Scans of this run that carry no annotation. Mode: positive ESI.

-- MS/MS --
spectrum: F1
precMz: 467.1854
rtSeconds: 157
# m/z	int
349.184	0.03
407.189	0.17
408.192	0.04
465.195	1.00
467.189	0.10

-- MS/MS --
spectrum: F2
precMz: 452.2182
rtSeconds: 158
# m/z	int
393.210	0.52
394.214	0.07
452.218	1.00

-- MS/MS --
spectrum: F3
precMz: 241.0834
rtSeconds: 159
# m/z	int
126.045	0.03
133.034	0.02
139.052	0.07
146.042	0.08
148.056	0.03
155.045	0.05
159.051	0.06
161.066	0.10
163.028	0.02
168.054	0.13
177.058	0.03
181.063	0.09
183.079	0.03
189.044	0.02
190.067	0.16
195.056	0.02
203.076	0.08
207.054	0.03
212.081	0.17
218.080	0.05
221.067	0.02
241.084	1.00

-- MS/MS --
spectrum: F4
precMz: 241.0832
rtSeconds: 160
# m/z	int
126.044	0.05
139.055	0.06
146.040	0.07
148.056	0.03
151.027	0.02
152.060	0.03
155.048	0.06
159.049	0.08
161.064	0.13
163.029	0.02
168.054	0.17
177.059	0.03
181.063	0.11
183.078	0.04
190.067	0.18
195.052	0.03
203.075	0.13
207.051	0.03
212.079	0.17
218.079	0.04
221.067	0.03
241.083	1.00

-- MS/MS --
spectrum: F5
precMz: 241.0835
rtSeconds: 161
# m/z	int
103.037	0.03
126.045	0.04
139.051	0.08
140.986	0.02
146.041	0.11
148.057	0.07
155.042	0.04
161.065	0.17
163.025	0.02
168.055	0.21
177.061	0.05
178.061	0.03
179.107	0.03
181.063	0.09
183.080	0.04
190.067	0.17
195.051	0.02
203.075	0.10
212.080	0.24
218.082	0.07
221.073	0.03
241.083	1.00

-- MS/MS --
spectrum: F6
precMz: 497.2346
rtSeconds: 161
# m/z	int
437.237	0.13
438.237	0.02
495.241	1.00
497.237	0.10

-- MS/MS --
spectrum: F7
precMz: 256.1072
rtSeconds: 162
# m/z	int
133.018	0.04
139.052	0.12
145.018	0.07
146.041	0.07
148.057	0.08
152.060	0.07
155.045	0.03
161.065	0.21
163.031	0.06
168.055	0.06
174.073	0.05
181.037	0.03
181.068	0.04
183.079	0.13
196.087	0.05
203.079	0.03
205.090	0.14
207.052	0.09
227.107	0.13
234.093	0.03
251.080	0.06
256.108	1.00

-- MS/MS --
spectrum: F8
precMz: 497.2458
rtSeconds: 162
# m/z	int
437.236	0.11
438.240	0.02
495.242	1.00
497.246	0.05

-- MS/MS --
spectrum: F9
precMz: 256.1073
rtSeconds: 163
# m/z	int
145.021	0.04
146.042	0.05
155.047	0.05
159.045	0.05
161.066	0.20
163.028	0.08
168.053	0.06
174.070	0.07
181.039	0.04
181.060	0.03
183.077	0.26
195.054	0.03
196.084	0.05
205.090	0.18
207.055	0.08
212.081	0.03
225.087	0.03
227.107	0.13
233.069	0.08
234.094	0.05
251.082	0.08
256.107	1.00

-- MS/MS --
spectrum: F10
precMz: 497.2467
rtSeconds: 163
# m/z	int
437.237	0.11
495.242	1.00
497.247	0.05

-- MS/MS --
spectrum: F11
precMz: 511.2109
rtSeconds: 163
# m/z	int
393.211	0.04
451.215	0.15
452.219	0.03
509.221	1.00
511.218	0.08

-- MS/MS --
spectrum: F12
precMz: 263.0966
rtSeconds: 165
# m/z	int
133.033	0.03
139.053	0.06
146.042	0.10
152.059	0.04
155.048	0.07
159.050	0.07
161.064	0.11
163.027	0.03
168.055	0.16
177.060	0.04
181.063	0.10
183.077	0.07
190.067	0.06
195.054	0.04
203.077	0.10
207.055	0.04
212.080	0.12
225.089	0.14
234.093	0.08
240.094	0.06
251.082	0.03
263.097	1.00

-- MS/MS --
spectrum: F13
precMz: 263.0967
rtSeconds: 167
# m/z	int
103.038	0.04
133.020	0.02
140.063	0.03
146.043	0.11
155.046	0.07
159.047	0.03
161.065	0.06
168.055	0.10
177.059	0.05
181.061	0.13
183.076	0.11
190.069	0.11
203.077	0.10
205.086	0.04
207.055	0.07
212.084	0.09
225.089	0.11
234.097	0.14
239.063	0.02
240.103	0.03
251.082	0.04
263.097	1.00

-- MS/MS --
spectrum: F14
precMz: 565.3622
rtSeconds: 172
# m/z	int
87.044	0.05
89.060	0.49
133.086	0.55
134.089	0.03
177.113	0.21
221.139	0.06
265.164	0.03
309.193	0.03
327.204	0.03
353.218	0.03
503.308	0.02
547.333	1.00
548.336	0.29
549.338	0.05
565.363	0.42

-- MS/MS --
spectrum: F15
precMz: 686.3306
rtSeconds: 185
# m/z	int
103.038	0.02
569.315	0.15
570.318	0.03
627.320	0.52
628.324	0.15
629.325	0.04
682.374	0.02
683.375	0.04
686.330	1.00

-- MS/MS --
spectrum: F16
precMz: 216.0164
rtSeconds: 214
# m/z	int
137.017	0.06
139.011	0.01
165.012	0.21
165.941	0.01
166.020	0.56
167.022	0.02
168.021	0.01
198.111	0.01
216.017	1.00

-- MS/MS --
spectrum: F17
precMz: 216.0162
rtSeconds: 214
# m/z	int
95.089	0.02
128.000	0.01
137.016	0.03
142.090	0.01
165.011	0.21
165.996	0.01
166.019	0.32
167.023	0.04
168.016	0.02
191.038	0.01
197.150	0.02
216.015	1.00

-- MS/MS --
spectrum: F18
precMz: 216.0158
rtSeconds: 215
# m/z	int
119.158	0.01
133.037	0.01
134.048	0.01
137.016	0.13
138.023	0.02
164.984	0.01
165.011	0.40
166.019	0.49
166.995	0.01
167.022	0.08
216.017	1.00

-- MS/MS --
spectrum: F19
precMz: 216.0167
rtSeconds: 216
# m/z	int
84.080	0.01
127.082	0.01
132.892	0.01
134.053	0.01
137.016	0.04
138.022	0.01
141.149	0.01
147.985	0.01
165.012	0.16
166.020	0.27
166.058	0.01
167.024	0.02
168.015	0.01
179.100	0.01
216.015	1.00

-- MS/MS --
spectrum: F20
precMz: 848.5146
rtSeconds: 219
# m/z	int
87.043	0.12
89.060	0.61
133.085	0.89
149.095	0.08
177.112	0.27
221.135	0.10
437.236	0.10
459.277	0.08
463.256	0.08
481.263	0.11
525.291	0.10
569.304	0.10
613.344	0.08
657.362	0.07
831.986	0.15
840.009	0.55
840.507	0.65
841.004	0.34
842.491	0.15
842.992	0.14
843.490	0.09
848.517	1.00

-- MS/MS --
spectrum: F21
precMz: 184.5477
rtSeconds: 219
# m/z	int
107.073	0.08
122.059	0.02
136.039	0.06
137.017	0.07
138.055	1.00
139.059	0.08
152.069	0.08
153.078	0.23
154.052	0.04
165.011	0.23
166.019	0.41
167.018	0.04

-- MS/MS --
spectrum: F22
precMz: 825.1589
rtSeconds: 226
# m/z	int
87.043	0.17
89.059	0.87
131.069	0.11
133.084	1.00
134.089	0.16
177.112	0.44
195.121	0.14
221.142	0.10
239.153	0.16
283.176	0.12
305.149	0.10
327.203	0.19
331.180	0.11
371.230	0.24
415.258	0.16
432.289	0.10
459.278	0.14
481.262	0.17
503.306	0.20
547.328	0.11
822.169	0.10
823.436	0.11

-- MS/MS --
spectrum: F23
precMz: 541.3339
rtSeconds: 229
# m/z	int
87.046	0.22
89.060	1.00
102.068	0.14
124.079	0.18
133.086	0.68
144.078	0.08
155.101	0.27
166.082	0.07
175.097	0.08
177.110	0.30
199.130	0.15
215.126	0.07
221.141	0.17
232.130	0.10
243.155	0.12
254.144	0.07
265.162	0.09
276.153	0.07
287.182	0.08
331.203	0.08
523.318	0.07
539.260	0.07

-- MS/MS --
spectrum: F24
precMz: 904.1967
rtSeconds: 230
# m/z	int
89.060	0.76
99.044	0.18
119.048	0.18
133.085	1.00
167.101	0.20
177.111	0.27
191.092	0.22
219.135	0.18
243.121	0.18
265.151	0.27
283.169	0.26
305.161	0.17
459.280	0.23
481.262	0.35
532.528	0.19
569.311	0.20
613.331	0.26
729.445	0.18
842.960	0.18
889.890	0.18
894.879	0.18
902.530	0.45

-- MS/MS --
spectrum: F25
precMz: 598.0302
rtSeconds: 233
# m/z	int
80.054	0.17
89.060	0.79
102.068	0.20
117.088	0.09
133.086	1.00
134.090	0.12
155.096	0.17
166.089	0.12
177.111	0.52
197.108	0.11
210.114	0.14
221.140	0.32
243.148	0.12
265.169	0.17
276.148	0.10
309.195	0.14
332.202	0.09
470.271	0.10
590.706	0.19
591.038	0.15
592.358	0.11
593.030	0.13

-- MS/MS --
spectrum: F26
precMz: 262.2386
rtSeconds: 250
# m/z	int
118.952	0.07
119.090	0.11
121.067	0.08
134.979	0.08
175.150	0.09
176.053	0.09
177.046	0.08
179.958	0.08
182.077	0.08
194.940	0.07
198.044	0.06
201.005	0.09
214.213	0.11
214.233	0.14
218.103	0.09
218.155	0.10
231.025	0.08
238.087	0.08
246.013	0.12
249.202	0.08
259.294	0.11
262.240	1.00

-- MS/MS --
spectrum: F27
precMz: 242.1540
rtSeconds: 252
# m/z	int
113.096	0.07
138.142	0.06
139.008	0.08
140.995	0.08
150.122	0.10
159.065	0.08
163.076	0.05
173.082	0.11
181.086	0.05
184.075	0.07
196.910	0.07
199.027	0.08
200.932	0.09
209.159	0.07
214.964	0.06
225.063	0.08
227.951	0.10
242.154	1.00

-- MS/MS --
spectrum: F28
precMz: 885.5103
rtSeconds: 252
# m/z	int
131.089	0.14
141.088	0.13
147.119	0.15
157.107	0.15
169.100	0.25
193.123	0.14
265.135	0.18
267.182	0.15
343.163	0.17
433.963	0.14
508.259	0.16
529.308	0.13
576.262	0.16
621.372	0.15
635.350	0.21
731.803	0.16
760.436	0.17
761.429	0.20
883.473	0.13
883.508	0.18
883.850	0.16
885.514	1.00

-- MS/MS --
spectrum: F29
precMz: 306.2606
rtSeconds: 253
# m/z	int
86.063	0.10
150.093	0.11
159.116	0.17
160.924	0.05
166.112	0.07
167.073	0.09
195.145	0.07
202.150	0.08
207.055	0.05
214.216	0.14
229.103	0.08
238.025	0.11
245.151	0.06
247.903	0.08
263.011	0.09
268.150	0.09
269.204	0.07
271.151	0.06
275.179	0.13
284.134	0.11
290.219	0.10
306.263	1.00

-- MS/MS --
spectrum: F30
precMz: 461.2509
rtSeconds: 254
# m/z	int
83.086	0.08
104.040	0.10
115.078	0.09
126.088	0.09
135.085	0.10
137.047	0.10
153.153	0.10
177.109	0.10
201.162	0.09
206.054	0.10
211.141	0.10
215.059	0.09
232.124	0.09
302.079	0.09
323.235	0.09
342.188	0.29
343.170	0.10
353.266	0.09
383.119	0.10
393.248	0.09
442.253	0.11
461.246	1.00

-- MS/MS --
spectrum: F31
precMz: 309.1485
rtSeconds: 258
# m/z	int
113.962	0.10
114.030	0.07
115.078	0.13
118.919	0.08
121.012	0.10
151.077	0.07
151.095	0.17
169.143	0.07
174.109	0.10
182.155	0.16
183.018	0.07
199.104	0.07
221.246	0.08
246.145	0.07
247.117	0.10
261.998	0.09
275.188	0.12
290.170	0.09
291.124	0.09
307.086	0.07
307.264	0.07
309.148	1.00

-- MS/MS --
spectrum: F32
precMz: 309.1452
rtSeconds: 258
# m/z	int
95.050	0.11
97.969	0.09
128.062	0.10
131.073	0.12
177.158	0.08
187.015	0.11
191.108	0.11
192.094	0.09
197.087	0.07
206.101	0.08
211.158	0.09
217.125	0.09
225.090	0.10
228.201	0.07
261.142	0.13
274.095	0.12
283.120	0.08
291.172	0.08
291.227	0.10
294.212	0.07
307.202	0.11
309.148	1.00

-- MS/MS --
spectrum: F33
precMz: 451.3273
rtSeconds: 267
# m/z	int
95.083	0.16
149.131	0.22
161.134	0.21
165.058	0.14
178.066	0.17
194.072	0.21
197.078	0.14
223.086	0.45
229.163	0.19
251.091	0.64
252.105	0.15
264.971	0.13
307.144	0.43
340.267	0.15
357.259	0.13
396.294	0.20
413.311	0.21
414.302	1.00
415.307	0.47
431.311	0.14
432.305	0.27
449.338	0.13

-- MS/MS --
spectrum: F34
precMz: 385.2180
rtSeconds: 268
# m/z	int
85.064	0.07
89.058	0.06
123.032	0.08
131.071	0.06
147.119	0.10
154.894	0.06
171.121	0.08
200.041	0.07
244.098	0.07
253.198	0.06
271.119	0.05
274.946	0.05
283.190	0.05
323.245	0.09
325.023	0.05
332.268	0.10
338.900	0.09
342.970	0.06
348.286	0.06
369.234	0.08
383.217	0.07
385.217	1.00

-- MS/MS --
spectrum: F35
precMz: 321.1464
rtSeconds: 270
# m/z	int
96.069	0.07
149.135	0.06
165.079	0.07
169.048	0.05
180.080	0.05
189.079	0.07
198.977	0.05
199.163	0.08
201.172	0.12
234.059	0.07
251.083	0.08
255.086	0.04
257.129	0.04
257.260	0.07
262.077	0.05
263.159	0.06
272.067	0.06
283.199	0.06
300.885	0.04
307.245	0.07
319.239	0.05
321.146	1.00

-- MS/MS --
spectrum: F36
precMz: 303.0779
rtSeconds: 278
# m/z	int
151.145	0.04
153.071	0.04
154.079	0.03
181.064	0.25
182.073	0.22
183.075	0.03
192.948	0.02
199.032	0.03
217.042	1.00
218.042	0.06
219.038	0.17
220.024	0.02
253.203	0.02
303.079	0.09

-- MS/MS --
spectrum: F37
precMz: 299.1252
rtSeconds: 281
# m/z	int
81.072	0.14
95.084	0.05
107.081	0.11
126.057	0.10
149.096	0.10
169.124	0.09
172.114	0.11
185.094	0.10
187.079	0.10
189.127	0.09
220.108	0.06
251.093	0.07
251.113	0.07
257.246	0.07
297.287	0.07
299.126	1.00

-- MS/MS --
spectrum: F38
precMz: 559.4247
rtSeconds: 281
# m/z	int
115.077	0.14
117.091	0.51
118.095	0.21
140.067	0.13
149.135	0.12
175.134	1.00
177.105	0.15
233.176	0.30
273.210	0.23
284.052	0.13
291.215	0.29
292.220	0.21
295.057	0.23
299.124	0.13
430.180	0.13
437.841	0.13
483.363	0.16
505.327	0.16
541.399	0.93
542.391	0.31
543.402	0.17
559.424	0.25

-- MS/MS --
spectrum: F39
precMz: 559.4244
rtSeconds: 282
# m/z	int
117.092	0.93
155.098	0.14
175.133	1.00
193.147	0.13
197.094	0.14
233.179	0.20
243.208	0.14
249.111	0.15
265.179	0.15
280.690	0.20
291.217	0.17
307.134	0.14
349.257	0.26
399.141	0.17
483.367	0.14
536.636	0.15
541.349	0.17
541.396	0.83
542.406	0.16
543.393	0.21
557.296	0.20
559.420	0.39

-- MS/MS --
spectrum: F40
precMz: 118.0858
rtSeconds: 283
# m/z	int
115.051	0.03
118.086	1.00

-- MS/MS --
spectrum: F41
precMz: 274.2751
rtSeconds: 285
# m/z	int
81.069	0.11
84.058	0.12
84.962	0.08
102.085	0.06
117.070	0.08
171.143	0.08
183.156	0.05
186.001	0.09
191.014	0.07
194.947	0.08
199.146	0.09
217.079	0.19
232.134	0.05
237.135	0.09
242.832	0.11
274.276	1.00

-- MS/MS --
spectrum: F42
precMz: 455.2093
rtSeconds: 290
# m/z	int
178.078	0.13
179.084	0.07
180.081	0.22
190.066	0.18
191.072	0.07
205.076	0.10
206.083	0.15
207.092	1.00
208.096	0.13
235.098	0.45
291.147	0.29
292.152	0.06
300.147	0.24
306.171	0.18
328.151	0.07
349.125	0.07
352.178	0.09
362.225	0.06
408.231	0.07
418.223	0.13
430.207	0.12
436.236	0.06

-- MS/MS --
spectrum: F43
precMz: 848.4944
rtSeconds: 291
# m/z	int
178.080	0.05
179.085	0.03
207.092	0.10
300.145	0.14
301.153	0.03
328.151	0.05
415.204	0.03
430.208	0.05
431.213	0.03
458.216	1.00
459.219	0.27
460.226	0.06

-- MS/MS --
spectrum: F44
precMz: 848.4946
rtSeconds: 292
# m/z	int
207.093	0.10
208.094	0.05
229.072	0.02
271.134	0.03
285.136	0.03
291.151	0.02
300.146	0.16
328.154	0.06
346.147	0.03
430.210	0.09
431.215	0.05
458.135	0.03
458.214	1.00
459.218	0.34
460.223	0.05
492.192	0.03

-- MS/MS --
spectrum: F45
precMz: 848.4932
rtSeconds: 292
# m/z	int
163.113	0.02
180.088	0.02
207.093	0.12
208.099	0.03
218.998	0.02
229.077	0.02
271.132	0.05
300.151	0.12
301.157	0.04
328.154	0.03
374.162	0.03
430.208	0.05
431.216	0.05
458.215	1.00
459.220	0.18
460.232	0.03

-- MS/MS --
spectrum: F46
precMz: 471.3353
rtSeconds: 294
# m/z	int
89.059	0.04
133.089	0.03
171.138	1.00
172.140	0.10
453.305	0.20
454.299	0.02
471.332	0.08

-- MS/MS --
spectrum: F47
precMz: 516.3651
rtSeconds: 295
# m/z	int
89.060	0.02
133.088	0.05
171.138	1.00
172.142	0.09
173.143	0.02
177.111	0.04
497.332	0.14
498.342	0.04
514.359	0.24

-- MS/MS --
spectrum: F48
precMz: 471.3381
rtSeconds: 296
# m/z	int
89.058	0.02
133.085	0.05
160.093	0.02
171.138	1.00
172.141	0.21
173.109	0.02
215.153	0.02
258.998	0.02
275.169	0.02
379.260	0.02
427.243	0.02
447.168	0.02
453.311	0.21
454.310	0.05
455.319	0.02
465.198	0.03
466.174	0.02
469.266	0.04
471.336	0.05

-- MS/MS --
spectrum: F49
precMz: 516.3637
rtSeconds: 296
# m/z	int
89.059	0.03
133.085	0.04
171.138	1.00
172.142	0.13
177.112	0.03
497.334	0.22
498.335	0.04
514.360	0.21
516.360	0.02

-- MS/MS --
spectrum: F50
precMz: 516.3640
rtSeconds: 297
# m/z	int
89.061	0.03
133.085	0.04
171.138	1.00
172.141	0.10
177.114	0.02
303.216	0.02
497.336	0.18
498.331	0.04
514.358	0.23

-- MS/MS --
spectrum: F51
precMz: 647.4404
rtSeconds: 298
# m/z	int
89.062	0.05
111.081	0.03
133.086	0.07
171.137	1.00
172.144	0.15
177.110	0.04
265.103	0.02
316.197	0.04
365.261	0.02
602.970	0.02
629.414	0.13
630.404	0.05
645.252	0.02
647.443	0.20

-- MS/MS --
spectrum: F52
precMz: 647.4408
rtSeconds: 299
# m/z	int
89.060	0.05
133.086	0.11
171.138	1.00
172.141	0.05
303.214	0.02
629.411	0.13
630.422	0.04
644.021	0.02
647.439	0.18

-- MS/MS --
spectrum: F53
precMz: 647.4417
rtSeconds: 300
# m/z	int
81.036	0.03
87.042	0.03
89.057	0.05
133.085	0.05
171.138	1.00
172.142	0.09
177.116	0.05
303.219	0.03
325.157	0.02
351.192	0.03
365.156	0.02
629.416	0.14
630.414	0.04
631.409	0.04
647.443	0.19

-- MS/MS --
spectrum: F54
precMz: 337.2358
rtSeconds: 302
# m/z	int
98.985	0.04
115.076	0.04
149.135	0.05
157.098	0.04
159.076	0.04
171.083	0.04
173.079	0.05
185.130	0.09
242.252	0.04
243.230	0.04
249.025	0.05
277.000	0.04
278.010	0.05
287.272	0.04
299.173	0.05
305.120	0.04
317.177	0.06
317.256	0.05
319.230	0.05
335.133	0.04
335.306	0.07
337.233	1.00

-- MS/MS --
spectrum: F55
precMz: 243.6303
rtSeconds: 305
# m/z	int
81.069	0.92
86.978	0.50
93.069	0.40
109.100	0.65
123.121	0.52
143.147	1.00
149.100	0.46
149.135	0.58
151.003	0.54
159.118	0.62
163.152	0.50
167.082	0.65
183.178	0.52
188.077	0.60
199.147	0.71
201.075	0.42
203.090	0.67
206.108	0.77
211.146	0.50
215.061	0.81
218.135	0.50
241.124	0.58

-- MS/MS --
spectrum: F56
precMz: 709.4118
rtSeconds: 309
# m/z	int
113.094	0.03
127.074	0.03
138.995	0.07
145.049	0.03
221.137	0.03
233.036	0.35
235.036	0.11
236.039	0.03
319.072	0.39
320.080	0.13
321.070	0.13
322.074	0.03
324.115	0.03
371.263	0.04
390.285	0.05
405.164	0.04
411.193	0.06
411.251	1.00
412.253	0.39
413.267	0.04
423.337	0.04
571.323	0.04

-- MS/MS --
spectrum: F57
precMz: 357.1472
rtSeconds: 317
# m/z	int
79.055	0.07
111.115	0.06
149.135	0.05
152.136	0.06
165.115	0.05
177.124	0.05
189.161	0.05
193.061	0.05
205.085	0.07
207.093	0.05
255.207	0.06
265.249	0.05
300.242	0.07
303.229	0.07
306.219	0.08
314.194	0.10
332.201	0.10
338.239	0.06
343.740	0.05
355.126	0.08
355.180	0.06
357.149	1.00

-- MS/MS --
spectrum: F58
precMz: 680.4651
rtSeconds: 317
# m/z	int
89.061	0.05
109.021	0.04
133.085	0.04
225.005	0.06
266.196	0.04
331.210	0.07
335.167	0.22
336.165	0.06
353.179	0.06
367.193	0.04
372.238	0.04
405.181	0.05
414.197	0.05
423.151	0.05
487.245	0.04
505.277	0.04
509.178	0.06
586.209	0.04
586.455	0.05
605.270	0.04
662.359	0.05
680.462	1.00

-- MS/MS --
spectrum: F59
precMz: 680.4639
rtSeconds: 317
# m/z	int
151.098	0.04
151.145	0.04
177.127	0.04
206.094	0.04
220.087	0.04
234.281	0.04
235.114	0.05
286.169	0.04
304.167	0.04
325.059	0.06
335.163	0.27
353.177	0.08
368.193	0.04
371.224	0.06
387.167	0.04
409.189	0.04
423.172	0.08
524.285	0.04
602.363	0.04
622.977	0.04
665.355	0.04
680.465	1.00

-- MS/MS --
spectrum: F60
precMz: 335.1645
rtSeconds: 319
# m/z	int
83.086	0.14
98.974	0.07
161.123	0.07
179.175	0.08
203.100	0.09
227.191	0.12
245.137	0.09
253.271	0.10
257.138	0.11
257.208	0.09
273.195	0.08
277.142	0.06
317.192	0.09
325.220	0.09
335.161	1.00

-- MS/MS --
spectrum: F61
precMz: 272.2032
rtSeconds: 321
# m/z	int
109.031	0.04
131.084	0.03
159.067	0.15
160.077	0.03
162.087	0.03
171.090	0.05
172.073	0.08
185.082	0.03
187.112	0.03
188.074	0.03
199.095	0.03
212.247	0.03
272.202	1.00

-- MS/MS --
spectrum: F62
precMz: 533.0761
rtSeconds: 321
# m/z	int
89.059	0.15
171.024	0.13
200.029	0.12
221.142	0.10
228.020	0.35
235.003	0.18
236.011	0.14
241.106	0.09
262.993	0.68
263.999	0.19
264.993	0.12
275.179	0.11
286.002	0.15
335.221	0.12
353.004	0.11
354.003	0.12
354.992	0.15
404.237	0.10
447.036	0.86
495.090	0.14
530.252	0.10
533.077	1.00

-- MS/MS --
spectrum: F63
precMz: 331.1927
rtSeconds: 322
# m/z	int
93.068	0.05
95.050	0.04
107.052	0.06
111.068	0.05
135.116	0.09
141.068	0.06
149.060	1.00
182.126	0.10
193.150	0.05
239.199	0.04
247.085	0.08
249.225	0.05
251.138	0.06
305.903	0.06
308.901	0.08
313.162	0.05
313.189	0.08
314.235	0.07
316.049	0.07
329.190	0.06
329.227	0.05

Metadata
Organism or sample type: Homo sapiens
Instrument: maXis
Study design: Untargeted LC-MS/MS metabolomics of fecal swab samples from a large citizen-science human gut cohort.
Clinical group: unhealthy (not otherwise specified)
Material: feces
Extract: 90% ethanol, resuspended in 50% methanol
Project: AmericanGut3K dataset
